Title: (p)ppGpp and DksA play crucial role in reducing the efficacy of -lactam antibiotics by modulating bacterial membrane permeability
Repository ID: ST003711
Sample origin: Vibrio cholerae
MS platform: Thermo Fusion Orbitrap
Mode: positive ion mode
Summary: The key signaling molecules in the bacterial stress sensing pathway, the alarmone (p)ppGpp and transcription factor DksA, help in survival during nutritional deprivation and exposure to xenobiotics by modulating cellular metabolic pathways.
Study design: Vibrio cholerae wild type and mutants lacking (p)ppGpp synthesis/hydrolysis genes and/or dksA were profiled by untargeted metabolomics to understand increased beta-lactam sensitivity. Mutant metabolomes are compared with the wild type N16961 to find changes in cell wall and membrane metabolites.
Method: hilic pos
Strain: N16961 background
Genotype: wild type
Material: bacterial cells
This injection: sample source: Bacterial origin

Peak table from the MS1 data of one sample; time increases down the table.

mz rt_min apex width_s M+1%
514.655 4.58 1.4e4 11 -
438.725 4.58 1.4e4 14 -
721.507 4.58 1.4e4 53 52
274.886 4.58 1.3e4 12 -
226.024 4.58 1.2e4 23 -
590.585 4.58 1.1e4 14 -
350.928 4.58 1.1e4 7 -
350.816 4.58 1.0e4 11 -
149.060 4.58 9.7e3 25 -
604.562 4.58 9.7e3 11 -
516.653 4.58 9.5e3 7 -
485.845 4.58 9.5e3 16 -
465.877 4.58 9.3e3 32 -
662.521 4.58 8.1e3 12 -
391.812 4.58 7.4e3 9 -
356.120 4.58 7.0e3 16 -
422.751 4.58 6.7e3 9 -
333.986 4.61 3.4e4 20 -
407.918 4.61 2.7e4 20 -
456.697 4.61 2.1e4 16 -
481.851 4.61 1.4e4 20 -
588.588 4.61 1.3e4 11 -
391.944 4.61 1.3e4 20 -
211.108 4.61 1.3e4 9 -
467.874 4.61 1.1e4 18 -
557.781 4.61 9.4e3 16 -
310.830 4.61 7.9e3 9 -
555.783 4.61 7.4e3 12 -
541.807 4.61 7.1e3 12 -
559.778 4.61 6.8e3 12 -
218.926 4.61 6.5e3 11 -
204.087 4.64 4.9e4 21 -
244.079 4.64 3.6e4 18 -
409.916 4.64 2.4e4 21 -
318.012 4.64 2.2e4 20 -
186.076 4.64 1.2e4 23 -
259.165 4.64 1.0e4 14 -
138.055 4.64 1.0e4 45 -
144.982 4.64 9.5e3 50 -
411.913 4.64 9.5e3 12 -
320.009 4.64 8.6e3 14 -
574.611 4.64 6.2e3 14 -
136.112 4.67 9.5e4 11 9
208.014 4.67 3.8e4 36 -
175.002 4.67 2.5e4 11 -
335.983 4.67 1.7e4 21 -
354.942 4.67 1.4e4 16 -
393.942 4.67 9.4e3 16 -
227.086 4.67 7.2e3 13 -
540.517 4.67 6.5e3 16 -
356.939 4.67 6.2e3 12 -
243.053 4.67 6.1e3 9 -
243.060 4.70 3.2e4 16 -
157.076 4.70 3.1e4 21 -
219.076 4.70 1.2e4 23 -
145.076 4.70 9.5e3 18 -
564.480 4.70 7.0e3 16 -
718.538 4.70 6.7e3 27 -
338.968 4.70 6.6e3 11 -
604.468 4.70 6.2e3 11 -
281.009 4.73 1.4e4 21 -
323.039 4.73 1.2e4 7 -
146.060 4.73 1.2e4 21 -
285.083 4.73 1.2e4 7 -
397.112 4.73 9.9e3 13 -
158.081 4.73 9.1e3 21 -
133.099 4.73 8.7e3 36 -
189.052 4.73 8.1e3 50 -
299.054 4.73 6.4e3 73 -
139.075 4.73 6.4e3 12 -
159.092 4.76 8.1e4 20 14
162.076 4.76 3.7e4 9 -
359.156 4.76 2.6e4 18 -
218.092 4.76 1.3e4 21 -
144.066 4.76 1.1e4 16 -
175.087 4.76 9.7e3 23 -
315.018 4.79 4.4e4 14 -
388.950 4.79 1.6e4 16 -
116.053 4.79 1.5e4 151 -
299.044 4.79 1.3e4 16 -
462.883 4.79 9.9e3 11 -
158.083 4.79 9.9e3 14 -
130.065 4.79 9.0e3 21 -
372.976 4.79 8.2e3 7 -
464.880 4.79 8.0e3 7 -
390.948 4.79 7.9e3 11 -
775.855 4.79 7.8e3 14 -
101.071 4.79 7.5e3 34 -
217.107 4.79 7.1e3 62 -
334.176 4.79 7.1e3 13 -
619.783 4.82 1.9e4 16 -
297.159 4.82 1.1e4 13 -
738.528 4.82 9.1e3 61 -
334.303 4.82 7.6e3 32 -
455.943 4.82 7.5e3 13 -
543.853 4.85 2.7e4 16 -
300.094 4.85 1.8e4 13 -
460.962 4.85 1.7e4 16 -
603.808 4.85 1.6e4 16 -
261.088 4.85 1.5e4 14 -
